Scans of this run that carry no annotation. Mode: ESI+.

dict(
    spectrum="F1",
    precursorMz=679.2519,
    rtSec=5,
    mzs=[337.1040, 338.1085, 363.0247, 365.1355, 366.1396, 367.1390, 391.0900, 485.0755, 622.0264],
    intensities=[4973, 1149, 101, 10000, 2095, 269, 220, 145, 108]
)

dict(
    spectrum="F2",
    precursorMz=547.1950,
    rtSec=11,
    mzs=[233.0772, 234.0793, 337.0222, 337.1039, 338.1085, 339.1093],
    intensities=[1377, 127, 138, 10000, 1807, 228]
)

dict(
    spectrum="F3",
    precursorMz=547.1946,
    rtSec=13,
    mzs=[214.9179, 216.9528, 218.9823, 233.0784, 234.9611, 250.9364, 332.9625, 337.0428, 337.1044, 338.1057, 339.1073, 348.9437, 446.9484, 448.9416],
    intensities=[279, 369, 593, 1500, 785, 381, 320, 267, 10000, 2373, 355, 385, 218, 214]
)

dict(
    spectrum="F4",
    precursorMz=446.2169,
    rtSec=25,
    mzs=[86.0973, 105.0350, 132.1017, 133.1053, 149.0604, 183.0499, 191.0374, 200.0416, 233.0788, 234.0769, 258.0649, 263.0534, 281.0700, 337.1025],
    intensities=[3708, 275, 10000, 934, 1702, 251, 539, 468, 992, 319, 296, 335, 204, 463]
)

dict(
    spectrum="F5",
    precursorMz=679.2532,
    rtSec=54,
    mzs=[243.0988, 337.1042, 338.1064, 365.0444, 365.1356, 366.1386, 367.1426, 391.0880],
    intensities=[108, 5161, 923, 113, 10000, 1829, 305, 229]
)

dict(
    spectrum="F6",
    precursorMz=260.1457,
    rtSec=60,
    mzs=[107.0862, 118.0471, 125.0981, 127.0520, 144.0617, 145.0156, 162.0805, 171.0850, 173.0484, 180.0907, 181.0522, 199.0645, 217.0736, 235.0826],
    intensities=[619, 2140, 855, 1500, 2043, 648, 1687, 10000, 676, 5962, 575, 2756, 5903, 878]
)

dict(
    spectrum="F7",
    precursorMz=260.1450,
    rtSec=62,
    mzs=[105.0317, 118.0461, 125.0965, 127.0514, 143.1089, 144.0616, 151.0685, 162.0785, 171.0853, 180.0899, 199.0631, 215.0242, 217.0734, 235.0857],
    intensities=[826, 2478, 1444, 1538, 870, 1595, 996, 1771, 10000, 6748, 3442, 1154, 6909, 1506]
)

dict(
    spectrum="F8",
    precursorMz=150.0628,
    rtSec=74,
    mzs=[77.0400, 95.0498, 105.0349, 106.0376, 123.0779],
    intensities=[2197, 2283, 10000, 875, 183]
)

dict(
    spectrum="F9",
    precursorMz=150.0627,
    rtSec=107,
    mzs=[77.0393, 95.0495, 96.0524, 105.0351, 106.0374, 122.0194],
    intensities=[1990, 2573, 255, 10000, 709, 250]
)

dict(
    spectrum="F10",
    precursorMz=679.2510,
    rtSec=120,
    mzs=[243.0984, 337.1035, 338.0537, 338.1078, 339.1006, 365.1360, 366.1382, 367.1429, 391.0880],
    intensities=[127, 5659, 136, 1012, 103, 10000, 2277, 407, 159]
)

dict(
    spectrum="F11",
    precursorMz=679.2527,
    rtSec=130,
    mzs=[149.0579, 337.1049, 338.1067, 339.1121, 365.0341, 365.1359, 366.1392, 367.1427, 391.0857, 531.1743],
    intensities=[122, 6143, 1267, 202, 105, 10000, 2031, 484, 191, 169]
)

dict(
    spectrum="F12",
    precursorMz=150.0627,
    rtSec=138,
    mzs=[77.0405, 95.0496, 105.0097, 105.0355, 106.0393, 150.0643],
    intensities=[2070, 2935, 314, 10000, 492, 195]
)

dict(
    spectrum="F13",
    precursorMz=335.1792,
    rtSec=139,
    mzs=[70.0668, 105.0342, 106.0380, 107.0458, 137.0598, 149.0594, 150.0627, 151.0663, 167.0697, 168.0737, 197.0115, 215.0226, 240.1729, 244.1657],
    intensities=[498, 4146, 944, 362, 2435, 10000, 5669, 422, 3733, 651, 579, 1000, 607, 715]
)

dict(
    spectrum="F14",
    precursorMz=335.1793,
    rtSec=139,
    mzs=[70.0668, 105.0339, 106.0379, 110.0699, 123.0420, 137.0605, 138.0661, 149.0592, 150.0629, 167.0710, 197.0128, 215.0218, 244.1595, 268.1665],
    intensities=[615, 2422, 1426, 728, 506, 2401, 602, 10000, 6670, 2822, 586, 1058, 552, 661]
)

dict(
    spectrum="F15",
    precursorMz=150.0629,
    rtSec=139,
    mzs=[77.0407, 91.0560, 95.0511, 105.0356, 106.0373],
    intensities=[2419, 352, 2742, 10000, 990]
)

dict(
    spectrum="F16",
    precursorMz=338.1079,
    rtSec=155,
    mzs=[70.0667, 105.0363, 110.0716, 127.0868, 160.9883, 163.0752, 179.0012, 180.0779, 191.0873, 215.0208, 240.1714, 244.1659, 338.1110],
    intensities=[2094, 2487, 4260, 2315, 2045, 3226, 2315, 5813, 1995, 2168, 5269, 3055, 10000]
)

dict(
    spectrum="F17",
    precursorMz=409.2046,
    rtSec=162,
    mzs=[105.0366, 110.0731, 136.0766, 230.1378, 251.0745, 261.0676, 391.1938, 392.1959, 393.1991, 407.1883, 409.2036],
    intensities=[147, 161, 161, 304, 185, 157, 8828, 1674, 252, 1342, 10000]
)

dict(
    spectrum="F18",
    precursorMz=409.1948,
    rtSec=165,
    mzs=[86.0966, 105.0323, 109.0287, 124.0399, 164.1081, 173.1321, 212.1288, 230.1381, 268.0837, 323.1968, 391.1931, 392.1976, 407.1898, 409.2008],
    intensities=[436, 621, 500, 715, 460, 654, 514, 460, 524, 668, 7559, 980, 1064, 10000]
)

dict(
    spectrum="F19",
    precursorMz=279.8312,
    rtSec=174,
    mzs=[70.0673, 86.0976, 108.0457, 110.0714, 124.0868, 148.0860, 157.1337, 166.0607, 175.1194, 178.1339, 223.1558, 252.0809, 265.1414, 269.1066],
    intensities=[2598, 3445, 1318, 10000, 2366, 1429, 1787, 2012, 2520, 2040, 2012, 1562, 1945, 1669]
)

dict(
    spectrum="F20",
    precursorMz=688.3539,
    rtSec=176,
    mzs=[153.0646, 171.0749, 173.0917, 272.1249, 290.1680, 312.1553, 313.1579, 363.1685, 381.1759, 464.2138, 465.2154, 482.2261, 483.2257, 553.2627],
    intensities=[2200, 3484, 2091, 1475, 1843, 10000, 2365, 1901, 2230, 4446, 1583, 6348, 2252, 4600]
)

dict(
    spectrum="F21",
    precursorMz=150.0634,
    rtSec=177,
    mzs=[77.0402, 95.0502, 96.0544, 105.0357, 106.0440],
    intensities=[2749, 3079, 243, 10000, 771]
)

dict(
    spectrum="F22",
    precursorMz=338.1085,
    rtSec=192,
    mzs=[70.0664, 86.0968, 105.0344, 105.0716, 110.0727, 120.0820, 130.0862, 141.1015, 167.0704, 189.0914, 215.0208, 229.1560, 336.1410, 338.1115],
    intensities=[6367, 4964, 5578, 3129, 3274, 4389, 3202, 3165, 3742, 5073, 4927, 6982, 3491, 10000]
)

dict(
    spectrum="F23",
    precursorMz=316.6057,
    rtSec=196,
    mzs=[98.9761, 105.0342, 106.0366, 110.9760, 146.9966, 149.0599, 150.0636, 151.0385, 159.0824, 167.0691, 181.0503, 187.0743, 211.0740, 249.1129],
    intensities=[346, 4163, 414, 192, 179, 10000, 1288, 231, 351, 368, 244, 306, 286, 454]
)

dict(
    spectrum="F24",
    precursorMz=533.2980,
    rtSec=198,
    mzs=[72.0830, 86.0982, 129.1020, 136.0755, 147.1130, 185.1649, 186.1681, 213.1597, 217.0825, 229.1184, 310.1767, 332.1097, 445.1943, 526.2528],
    intensities=[1635, 2766, 952, 1761, 2306, 10000, 1126, 5581, 1047, 1393, 3755, 961, 976, 1216]
)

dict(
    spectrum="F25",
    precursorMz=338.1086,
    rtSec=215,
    mzs=[73.0335, 107.0863, 110.0715, 144.0813, 150.0615, 154.0479, 159.0637, 245.0708, 263.0851, 267.1573, 279.1629, 281.1038, 321.1647, 338.1066],
    intensities=[4273, 4030, 4465, 3980, 4222, 4126, 6798, 5485, 6747, 5581, 3884, 3884, 6990, 10000]
)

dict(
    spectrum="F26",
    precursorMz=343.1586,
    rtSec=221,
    mzs=[105.0340, 106.0374, 137.0598, 149.0597, 163.0757, 164.0782, 169.0503, 170.0579, 171.0633, 181.0503, 215.0194, 230.0698, 239.0000, 283.0271],
    intensities=[10000, 1028, 724, 1104, 8594, 779, 509, 942, 598, 2001, 676, 559, 502, 1104]
)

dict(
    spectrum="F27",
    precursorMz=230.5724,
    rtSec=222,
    mzs=[77.0405, 95.0500, 105.0346, 106.0383, 149.0600, 150.0637, 160.9917, 163.0272, 179.0022, 181.0391, 197.0128, 198.0152, 215.0233, 216.0255],
    intensities=[743, 1499, 10000, 938, 4702, 770, 1814, 706, 4106, 398, 6245, 497, 9170, 698]
)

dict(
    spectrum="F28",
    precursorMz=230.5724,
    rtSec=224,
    mzs=[77.0400, 95.0505, 105.0347, 106.0381, 145.0183, 149.0599, 150.0633, 160.9915, 163.0285, 179.0021, 181.0378, 197.0125, 215.0234, 216.0252],
    intensities=[790, 1136, 10000, 944, 352, 4341, 370, 1289, 651, 2517, 397, 4705, 6865, 657]
)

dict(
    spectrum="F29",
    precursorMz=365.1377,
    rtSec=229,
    mzs=[105.0331, 120.0819, 143.1179, 149.0960, 167.0675, 194.1173, 215.0215, 249.1482, 251.1259, 293.1387, 349.1983, 363.1415, 363.1796, 365.1396],
    intensities=[1312, 8066, 3091, 886, 1521, 3259, 1068, 1129, 10000, 2759, 3333, 1035, 1542, 8228]
)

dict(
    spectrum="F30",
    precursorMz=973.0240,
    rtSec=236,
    mzs=[86.0977, 136.0765, 235.1448, 245.1864, 263.1397, 362.2088, 729.3689, 733.3831, 850.4335, 850.9344, 851.4370, 906.9743, 907.4769, 973.0242],
    intensities=[3364, 2446, 6807, 5898, 10000, 3030, 2681, 3167, 5273, 5273, 2693, 2581, 2659, 7241]
)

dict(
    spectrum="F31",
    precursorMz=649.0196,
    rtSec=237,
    mzs=[86.0978, 129.1021, 132.1026, 136.0761, 149.0604, 235.1450, 245.1860, 263.1393, 335.1849, 337.1065, 338.1086, 358.1628, 362.2121, 399.1562],
    intensities=[1510, 407, 692, 1536, 629, 1737, 414, 1582, 419, 10000, 1368, 408, 385, 566]
)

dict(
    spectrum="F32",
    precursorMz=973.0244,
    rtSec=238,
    mzs=[86.0980, 136.0762, 235.1448, 243.1351, 245.1869, 263.1399, 362.2088, 620.2984, 729.3685, 733.3824, 850.4337, 850.9339, 906.9739, 973.0255],
    intensities=[3679, 2568, 6846, 1953, 5479, 10000, 2966, 2512, 2079, 2615, 4236, 4143, 1975, 4988]
)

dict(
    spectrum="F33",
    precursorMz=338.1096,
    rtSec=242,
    mzs=[109.0663, 125.0628, 135.0824, 147.0814, 149.0603, 149.0967, 153.0915, 163.0756, 175.1122, 197.0160, 215.0235, 247.0833, 336.1925, 338.1097],
    intensities=[2882, 1992, 3474, 1992, 2055, 1652, 2859, 1779, 1949, 2944, 2415, 5126, 3729, 10000]
)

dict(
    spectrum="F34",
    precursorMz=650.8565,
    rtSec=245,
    mzs=[155.0831, 173.1301, 183.1483, 201.1231, 230.1142, 300.1918, 335.1849, 337.1060, 337.2245, 338.1098, 339.1127, 365.2212, 594.3284, 609.3444],
    intensities=[231, 357, 209, 652, 1910, 378, 242, 10000, 471, 1730, 199, 422, 228, 209]
)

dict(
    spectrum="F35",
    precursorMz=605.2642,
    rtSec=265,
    mzs=[85.0308, 103.0401, 127.0394, 145.0493, 163.0607, 261.1090, 281.1552, 289.1435, 291.1575, 293.1747, 307.1064, 337.1060, 365.1374, 366.1407],
    intensities=[2280, 5605, 9224, 10000, 3984, 1724, 1272, 1266, 1027, 1528, 1100, 2512, 7036, 1583]
)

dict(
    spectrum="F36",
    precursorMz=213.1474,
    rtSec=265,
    mzs=[77.0407, 81.0713, 91.0546, 95.0508, 95.0873, 105.0348, 105.0721, 106.0382, 107.0878, 133.1029, 135.1163, 149.0608, 150.0629, 203.0612],
    intensities=[706, 490, 591, 1472, 464, 10000, 991, 1200, 894, 532, 1051, 4678, 353, 353]
)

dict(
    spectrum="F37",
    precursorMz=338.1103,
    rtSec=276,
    mzs=[105.0350, 107.0502, 149.0954, 150.9850, 163.0748, 168.9946, 179.0033, 197.0151, 209.0304, 212.9886, 215.0224, 253.0165, 263.0805, 338.1121],
    intensities=[4455, 2733, 3686, 4720, 3262, 5172, 2943, 2733, 3501, 4668, 10000, 8380, 3712, 5887]
)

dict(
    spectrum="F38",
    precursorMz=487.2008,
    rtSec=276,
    mzs=[107.0500, 133.0661, 147.0829, 153.0573, 165.0553, 177.0533, 178.0631, 179.0704, 185.0974, 245.0802, 249.1521, 261.1111, 325.1462, 326.1472],
    intensities=[690, 1766, 732, 1112, 612, 1686, 2217, 767, 767, 651, 795, 3350, 10000, 2114]
)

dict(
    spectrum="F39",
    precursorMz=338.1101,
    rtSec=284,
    mzs=[95.0505, 105.0354, 107.0871, 111.0494, 120.0804, 123.0793, 145.1020, 151.0741, 163.0739, 197.0122, 215.0218, 335.2260, 336.2221, 338.1108],
    intensities=[1926, 4501, 1572, 1553, 2064, 1730, 1553, 1710, 2517, 1572, 3774, 2476, 1631, 10000]
)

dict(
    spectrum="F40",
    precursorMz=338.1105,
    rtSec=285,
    mzs=[95.0831, 105.0348, 107.0872, 121.0670, 127.1135, 135.0813, 147.1149, 149.0995, 151.1120, 167.1092, 209.1191, 247.0834, 336.2197, 338.1105],
    intensities=[2027, 3612, 2027, 1851, 1983, 1895, 2799, 1872, 1961, 1740, 2159, 2445, 5374, 10000]
)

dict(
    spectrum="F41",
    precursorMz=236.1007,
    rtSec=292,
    mzs=[105.0351, 137.0246, 149.0137, 153.0244, 155.0404, 163.0777, 171.0324, 183.0333, 189.0450, 201.0444, 207.0542, 209.0503, 215.0600, 227.0593],
    intensities=[10000, 1043, 1177, 1716, 1119, 1211, 3760, 1842, 7192, 2035, 3069, 2986, 1085, 8955]
)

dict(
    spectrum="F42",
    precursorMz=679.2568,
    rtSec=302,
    mzs=[247.0884, 335.1812, 337.1072, 338.1092, 351.2170, 353.2316, 365.1394, 366.1407, 367.1469, 367.1789, 367.2168, 385.1931, 387.2120, 677.3885],
    intensities=[477, 248, 6030, 1292, 1192, 1024, 10000, 2759, 375, 346, 232, 396, 749, 228]
)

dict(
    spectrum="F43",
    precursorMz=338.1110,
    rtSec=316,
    mzs=[105.0336, 119.0877, 133.0986, 137.0967, 149.0618, 195.0938, 197.0116, 215.0242, 285.0681, 335.1881, 335.2099, 336.1870, 336.2255, 338.1107],
    intensities=[5759, 2604, 2428, 2140, 4214, 2538, 2318, 3796, 2450, 2184, 3156, 8388, 7746, 10000]
)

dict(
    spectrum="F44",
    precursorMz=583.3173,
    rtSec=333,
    mzs=[211.0949, 227.1290, 245.1430, 267.1593, 337.1078, 337.2325, 371.2161, 395.2066, 409.2294, 423.2119, 558.0241, 580.3779, 581.3401, 583.3133],
    intensities=[711, 743, 408, 1284, 1340, 362, 459, 1910, 488, 624, 602, 757, 1357, 10000]
)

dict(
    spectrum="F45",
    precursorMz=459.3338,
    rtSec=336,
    mzs=[105.0362, 109.1037, 125.0973, 133.1012, 149.0601, 149.1322, 157.1067, 163.1106, 215.0266, 256.1760, 280.2632, 457.2627, 457.3155, 459.3334],
    intensities=[272, 201, 340, 201, 230, 228, 176, 187, 173, 171, 434, 425, 1029, 10000]
)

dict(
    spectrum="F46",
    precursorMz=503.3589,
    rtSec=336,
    mzs=[121.1014, 147.1139, 161.1012, 165.0908, 191.1103, 197.0167, 261.1163, 265.1459, 267.0527, 399.1497, 485.3550, 501.2846, 501.3425, 503.3602],
    intensities=[238, 202, 188, 170, 174, 188, 234, 226, 213, 176, 192, 728, 1113, 10000]
)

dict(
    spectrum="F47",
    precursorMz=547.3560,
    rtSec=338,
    mzs=[125.0979, 171.1049, 189.1136, 217.1447, 227.1304, 233.0794, 245.1400, 337.1063, 338.1120, 359.2446, 369.2298, 387.2414, 529.3427, 545.3530],
    intensities=[2289, 999, 2407, 1254, 1264, 2155, 1385, 10000, 2305, 1038, 914, 2954, 1182, 4506]
)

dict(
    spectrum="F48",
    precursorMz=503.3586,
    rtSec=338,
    mzs=[89.0609, 119.0858, 125.1001, 155.1093, 175.1098, 194.1182, 215.0228, 247.0905, 263.0818, 279.2018, 387.2121, 501.2877, 501.3434, 503.3586],
    intensities=[221, 275, 235, 225, 183, 305, 217, 243, 205, 207, 197, 979, 1611, 10000]
)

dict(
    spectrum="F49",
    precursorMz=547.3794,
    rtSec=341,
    mzs=[193.1205, 217.1442, 233.0799, 234.0828, 261.1123, 335.1881, 335.2201, 337.1078, 337.2439, 338.1097, 431.2726, 544.3363, 545.3607, 547.3842],
    intensities=[351, 250, 1414, 270, 270, 268, 466, 5898, 310, 1058, 209, 211, 2389, 10000]
)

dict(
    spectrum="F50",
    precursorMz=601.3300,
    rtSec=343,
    mzs=[123.0810, 125.0966, 171.1007, 189.1122, 227.1285, 261.1118, 365.1399, 397.2254, 407.0618, 410.2268, 413.2195, 583.3157, 598.3348, 599.3365],
    intensities=[1343, 1683, 1114, 1250, 3491, 1965, 4373, 1439, 1838, 1649, 1561, 1439, 10000, 4563]
)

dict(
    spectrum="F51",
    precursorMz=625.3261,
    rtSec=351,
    mzs=[331.9559, 393.9738, 413.9807, 415.9776, 437.2189, 455.9914, 475.9986, 477.9944, 540.0115, 541.0126, 558.0219, 622.0356, 623.0387, 625.3271],
    intensities=[117, 228, 155, 171, 203, 203, 235, 414, 1022, 164, 356, 10000, 2649, 743]
)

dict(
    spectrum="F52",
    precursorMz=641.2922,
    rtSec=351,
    mzs=[227.1292, 245.0700, 263.0822, 277.2195, 295.2297, 301.0959, 335.2231, 337.1069, 415.1679, 453.1850, 454.1840, 471.1931, 472.1960, 641.2914],
    intensities=[4373, 1437, 2563, 751, 786, 823, 803, 952, 1439, 7969, 1838, 4285, 846, 10000]
)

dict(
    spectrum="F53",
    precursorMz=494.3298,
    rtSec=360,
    mzs=[105.0351, 149.0612, 150.0647, 184.0749, 197.0137, 215.0246, 267.0564, 285.0667, 334.1002, 335.1028, 371.0844, 389.0949, 475.1122, 476.1162],
    intensities=[4775, 7310, 967, 7104, 869, 1204, 734, 914, 10000, 1437, 1426, 985, 3247, 1064]
)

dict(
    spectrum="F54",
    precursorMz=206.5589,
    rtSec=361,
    mzs=[77.0410, 95.0510, 105.0357, 106.0411, 117.0043, 147.9911, 150.9847, 160.9923, 168.9952, 179.0038, 197.0143, 198.0196],
    intensities=[2107, 1317, 10000, 1014, 1277, 533, 1231, 1915, 533, 3528, 6445, 599]
)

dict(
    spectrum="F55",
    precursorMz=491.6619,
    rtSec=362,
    mzs=[105.0351, 149.0611, 150.0645, 184.0750, 197.0139, 215.0245, 267.0565, 285.0676, 334.0998, 335.1029, 371.0845, 389.0945, 475.1118, 476.1153],
    intensities=[4050, 6196, 649, 915, 674, 988, 626, 869, 10000, 1195, 1216, 887, 2905, 842]
)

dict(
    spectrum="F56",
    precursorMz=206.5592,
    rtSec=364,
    mzs=[77.0412, 95.0511, 105.0351, 106.0408, 117.0037, 150.9878, 160.9937, 179.0034, 197.0137, 198.0189],
    intensities=[1285, 2362, 10000, 695, 814, 909, 2666, 4700, 8018, 505]
)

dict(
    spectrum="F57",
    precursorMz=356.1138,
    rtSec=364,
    mzs=[95.0504, 105.0350, 106.0406, 119.0504, 149.0611, 150.0649, 163.0763, 179.0038, 197.0138, 209.1555, 215.0247, 285.0655, 311.0806, 319.2274],
    intensities=[296, 4617, 289, 1342, 10000, 497, 286, 511, 618, 309, 1520, 426, 433, 284]
)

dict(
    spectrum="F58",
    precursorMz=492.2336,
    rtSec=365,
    mzs=[105.0350, 149.0612, 184.0750, 215.0248, 285.0658, 326.1666, 334.1005, 335.1032, 335.1723, 355.2198, 371.0833, 373.2308, 389.0956, 475.1132],
    intensities=[4932, 6592, 3613, 848, 875, 1005, 10000, 847, 854, 1392, 1116, 1736, 815, 2455]
)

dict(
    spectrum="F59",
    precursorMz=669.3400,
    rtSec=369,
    mzs=[337.1088, 351.1914, 353.2034, 355.2198, 369.2009, 371.2152, 372.2175, 373.2300, 374.2325, 389.2252, 391.2412, 392.2446, 667.3179, 669.3412],
    intensities=[820, 342, 891, 1359, 471, 3464, 767, 10000, 2183, 806, 2886, 850, 611, 1804]
)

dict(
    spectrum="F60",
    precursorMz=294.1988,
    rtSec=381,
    mzs=[93.0227, 99.0225, 112.0301, 112.9925, 116.9866, 121.0348, 131.0030, 149.0135, 167.0246, 223.0509, 239.1340, 257.1441, 275.1564, 276.1606],
    intensities=[2150, 1248, 5137, 1196, 540, 1234, 6611, 7754, 4976, 4971, 869, 2600, 10000, 1224]
)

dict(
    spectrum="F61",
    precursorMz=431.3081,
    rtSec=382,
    mzs=[112.0300, 121.0343, 131.0034, 149.0129, 167.0241, 203.1140, 223.0511, 257.1440, 275.1565, 293.1668, 294.1992, 294.7009, 331.1811, 349.1929],
    intensities=[10000, 2849, 2424, 3574, 2312, 7207, 7856, 845, 4102, 1208, 4084, 969, 3059, 3083]
)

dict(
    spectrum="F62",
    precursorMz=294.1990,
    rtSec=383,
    mzs=[93.0226, 95.0515, 95.0857, 99.0222, 100.9933, 112.0297, 131.0033, 135.0828, 149.0135, 167.0239, 223.0516, 257.1439, 275.1556, 276.1611],
    intensities=[2228, 714, 1084, 659, 637, 4792, 4456, 654, 8062, 4912, 4783, 3213, 10000, 991]
)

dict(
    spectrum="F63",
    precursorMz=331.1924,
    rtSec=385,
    mzs=[97.0998, 105.0355, 106.0385, 119.0508, 149.0617, 150.0643, 151.0716, 163.0778, 164.0808, 178.9995, 233.0713, 245.0724, 329.1975, 331.1914],
    intensities=[128, 2798, 293, 484, 10000, 1040, 134, 574, 130, 125, 117, 116, 118, 927]
)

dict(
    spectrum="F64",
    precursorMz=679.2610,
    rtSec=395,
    mzs=[335.1917, 335.2231, 337.1090, 337.2378, 338.1118, 339.1152, 353.2026, 365.1407, 366.1436, 367.1479, 677.3509],
    intensities=[138, 328, 10000, 300, 2084, 195, 125, 7261, 1500, 215, 102]
)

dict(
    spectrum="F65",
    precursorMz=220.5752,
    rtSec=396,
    mzs=[77.0400, 95.0488, 105.0372, 150.9848, 160.9927, 168.9918, 179.0011, 197.0147, 209.0259, 215.0248, 216.0290, 217.0296],
    intensities=[1263, 609, 5557, 1561, 2156, 569, 2539, 5562, 503, 10000, 926, 516]
)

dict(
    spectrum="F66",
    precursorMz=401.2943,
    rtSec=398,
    mzs=[105.0360, 149.0606, 149.1368, 163.0779, 179.0050, 197.0162, 215.0256, 276.2767, 329.2018, 375.9794, 399.2773, 399.3087, 401.2922],
    intensities=[956, 408, 394, 1143, 380, 642, 1120, 366, 389, 366, 1758, 1580, 10000]
)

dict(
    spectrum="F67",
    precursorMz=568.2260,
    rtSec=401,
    mzs=[105.0347, 149.0615, 150.0648, 184.0738, 193.0880, 194.0921, 227.1771, 233.0818, 340.2644, 381.0984, 385.1298, 451.1437],
    intensities=[775, 10000, 941, 118, 1266, 141, 253, 420, 144, 297, 114, 226]
)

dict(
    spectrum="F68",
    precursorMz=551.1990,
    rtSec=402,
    mzs=[105.0356, 106.0386, 149.0614, 150.0645, 163.0768, 193.0878, 548.3856],
    intensities=[1163, 104, 10000, 975, 117, 656, 172]
)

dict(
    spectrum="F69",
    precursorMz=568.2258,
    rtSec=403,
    mzs=[86.0986, 105.0351, 149.0611, 150.0643, 193.0874, 199.1835, 227.1764, 233.0800, 340.2635, 365.1379, 381.1028, 451.1456, 565.3159, 565.3700],
    intensities=[202, 1081, 10000, 1019, 1085, 278, 1006, 339, 356, 148, 225, 185, 235, 202]
)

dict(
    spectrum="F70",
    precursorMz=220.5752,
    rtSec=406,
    mzs=[77.0404, 95.0514, 105.0355, 106.0443, 117.0010, 150.9870, 160.9936, 168.9954, 179.0034, 197.0153, 198.0178, 212.9893, 215.0258, 216.0298],
    intensities=[797, 1768, 9580, 545, 513, 1636, 1848, 694, 3552, 8467, 382, 513, 10000, 648]
)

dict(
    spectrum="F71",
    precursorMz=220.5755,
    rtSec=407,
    mzs=[77.0407, 95.0525, 105.0362, 106.0396, 117.0028, 150.9859, 160.9918, 168.9954, 179.0047, 197.0139, 198.0168, 212.9852, 215.0250, 216.0305],
    intensities=[604, 978, 8989, 479, 471, 1687, 1395, 734, 2864, 6934, 586, 500, 10000, 417]
)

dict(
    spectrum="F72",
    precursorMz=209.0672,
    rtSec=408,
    mzs=[77.0410, 95.0518, 105.0358, 106.0392, 149.0614, 160.9931, 179.0040, 197.0137],
    intensities=[950, 1202, 10000, 575, 1537, 821, 2480, 4111]
)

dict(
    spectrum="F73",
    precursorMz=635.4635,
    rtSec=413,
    mzs=[89.0617, 133.0876, 177.1155, 247.2075, 319.1984, 335.2210, 337.1072, 337.2094, 338.2138, 355.2204, 356.2229, 365.1419, 373.2315, 633.4265],
    intensities=[518, 909, 590, 567, 1732, 902, 1047, 10000, 2012, 3826, 1017, 909, 884, 1443]
)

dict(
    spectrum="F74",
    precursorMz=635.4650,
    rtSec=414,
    mzs=[133.0879, 177.1153, 319.1982, 320.2013, 335.1321, 335.2233, 337.1082, 337.2090, 338.2130, 355.2211, 356.2258, 365.1408, 373.2309, 633.4270],
    intensities=[592, 390, 1638, 421, 822, 493, 725, 10000, 1908, 3625, 692, 431, 923, 1447]
)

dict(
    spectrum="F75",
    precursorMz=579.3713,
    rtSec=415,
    mzs=[89.0608, 102.0692, 121.0657, 133.0878, 144.0790, 147.0828, 177.1146, 247.2091, 291.2347, 407.2104, 451.2386, 495.2634, 577.3447, 577.3856],
    intensities=[9412, 3244, 7912, 10000, 4793, 3105, 7494, 6744, 3913, 4329, 5298, 3229, 6744, 5547]
)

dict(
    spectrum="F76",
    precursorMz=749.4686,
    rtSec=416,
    mzs=[89.0624, 121.0669, 133.0880, 144.0791, 166.0930, 177.1148, 247.2094, 291.2356, 407.2100, 451.2359, 746.4542, 746.9578, 747.4677, 749.4631],
    intensities=[747, 260, 1377, 488, 529, 769, 858, 643, 346, 299, 875, 610, 415, 10000]
)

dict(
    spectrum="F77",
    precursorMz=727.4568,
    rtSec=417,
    mzs=[89.0620, 121.0669, 133.0879, 144.0801, 166.0924, 177.1155, 247.2101, 291.2376, 407.2117, 451.2369, 724.4411, 724.9469, 725.4498, 727.4511],
    intensities=[598, 277, 1265, 354, 387, 764, 770, 587, 327, 306, 778, 674, 397, 10000]
)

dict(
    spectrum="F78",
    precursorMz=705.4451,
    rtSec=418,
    mzs=[89.0621, 133.0886, 144.0802, 177.1145, 247.2096, 291.2374, 337.2107, 365.1430, 366.1462, 451.2384, 702.4283, 702.9318, 703.4360, 705.4381],
    intensities=[603, 1190, 439, 659, 812, 535, 337, 2053, 431, 338, 870, 746, 385, 10000]
)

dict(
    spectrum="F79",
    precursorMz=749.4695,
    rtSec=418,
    mzs=[89.0621, 133.0885, 144.0796, 166.0940, 177.1143, 247.2092, 291.2373, 407.2114, 451.2392, 495.2666, 746.4567, 746.9606, 747.4645, 749.4657],
    intensities=[798, 1327, 526, 450, 776, 923, 683, 351, 465, 272, 878, 734, 543, 10000]
)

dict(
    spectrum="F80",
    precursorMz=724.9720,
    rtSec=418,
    mzs=[89.0623, 121.0674, 133.0885, 144.0797, 147.0833, 165.0943, 166.0939, 177.1157, 247.2098, 291.2359, 423.2076, 451.2389, 721.4839, 722.4905],
    intensities=[5620, 2434, 10000, 3457, 1741, 2231, 2681, 5098, 6118, 5435, 1945, 2015, 2734, 2297]
)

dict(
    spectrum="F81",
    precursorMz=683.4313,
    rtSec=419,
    mzs=[89.0628, 121.0675, 133.0886, 144.0802, 177.1159, 247.2102, 291.2375, 341.2745, 365.1444, 366.1468, 680.4185, 680.9185, 681.4229, 683.4258],
    intensities=[575, 311, 1093, 397, 634, 769, 536, 358, 540, 571, 1113, 779, 431, 10000]
)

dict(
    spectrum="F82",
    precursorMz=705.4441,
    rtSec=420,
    mzs=[89.0622, 121.0672, 133.0886, 144.0799, 177.1161, 247.2105, 291.2379, 365.1441, 366.1490, 451.2381, 702.4302, 702.9364, 703.4372, 705.4399],
    intensities=[585, 300, 1082, 519, 691, 692, 626, 2250, 476, 335, 978, 709, 367, 10000]
)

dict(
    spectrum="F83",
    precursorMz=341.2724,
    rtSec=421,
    mzs=[81.0744, 105.0359, 106.0396, 109.1038, 121.1050, 133.1033, 163.0785, 164.0807, 207.0609, 227.0889, 283.1520, 339.2171, 341.2727],
    intensities=[52, 3579, 147, 74, 69, 74, 3464, 186, 79, 83, 86, 132, 10000]
)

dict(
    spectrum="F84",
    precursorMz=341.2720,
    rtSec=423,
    mzs=[95.0531, 95.0884, 105.0355, 105.0720, 106.0382, 163.0341, 163.0784, 164.0794, 321.2057, 339.2248, 341.2718],
    intensities=[63, 79, 3474, 58, 170, 58, 3538, 67, 53, 177, 10000]
)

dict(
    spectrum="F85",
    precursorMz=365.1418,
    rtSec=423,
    mzs=[71.0887, 85.1043, 89.0636, 105.0351, 133.0892, 149.0659, 241.2212, 243.1000, 275.1530, 353.2057, 365.1426],
    intensities=[361, 402, 935, 435, 533, 336, 652, 1149, 554, 312, 10000]
)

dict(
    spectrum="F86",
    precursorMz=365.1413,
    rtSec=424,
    mzs=[71.0884, 89.0625, 105.0333, 133.0919, 241.2188, 243.1035, 353.2064, 365.1426],
    intensities=[468, 1048, 388, 376, 735, 455, 401, 10000]
)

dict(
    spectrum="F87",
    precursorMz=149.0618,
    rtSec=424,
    mzs=[77.0421, 95.0517, 105.0366, 106.0404, 149.0625],
    intensities=[1526, 1484, 10000, 630, 1276]
)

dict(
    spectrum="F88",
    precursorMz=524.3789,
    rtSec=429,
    mzs=[86.0992, 89.0619, 104.1086, 125.0014, 133.0876, 184.0753, 185.0784, 241.2190, 258.1141, 341.3115, 506.3686, 507.3741, 521.3198, 524.3797],
    intensities=[477, 178, 2411, 653, 392, 10000, 601, 522, 412, 425, 540, 170, 223, 2578]
)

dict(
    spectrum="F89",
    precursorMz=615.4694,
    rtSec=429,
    mzs=[85.1028, 89.0623, 97.1036, 133.0873, 177.1132, 241.2195, 247.2105, 319.2285, 320.2315, 321.2347, 415.2603, 432.3619, 597.4699, 613.3685],
    intensities=[340, 1140, 171, 1678, 874, 176, 220, 10000, 2003, 382, 210, 309, 451, 160]
)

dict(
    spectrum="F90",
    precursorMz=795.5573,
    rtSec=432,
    mzs=[133.0877, 792.6100, 793.5427, 795.5572],
    intensities=[115, 66, 397, 10000]
)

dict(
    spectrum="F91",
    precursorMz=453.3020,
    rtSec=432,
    mzs=[87.0462, 89.0617, 133.0883, 177.1154, 233.0726, 241.2194, 251.0820, 277.0975, 428.2793, 428.7809, 450.2918, 450.7929, 451.2951, 453.3004],
    intensities=[416, 1853, 1459, 450, 393, 754, 787, 676, 486, 679, 7114, 5181, 1731, 10000]
)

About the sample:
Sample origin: Homo sapiens
Mass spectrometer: maXis
Study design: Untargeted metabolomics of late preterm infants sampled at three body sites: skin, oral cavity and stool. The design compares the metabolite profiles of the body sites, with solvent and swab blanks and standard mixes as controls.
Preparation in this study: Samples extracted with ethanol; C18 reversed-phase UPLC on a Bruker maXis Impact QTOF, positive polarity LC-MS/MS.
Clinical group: healthy late preterm infant
Material: oral cavity swab
Method: C18 RP-UPLC maXis Impact positive mode
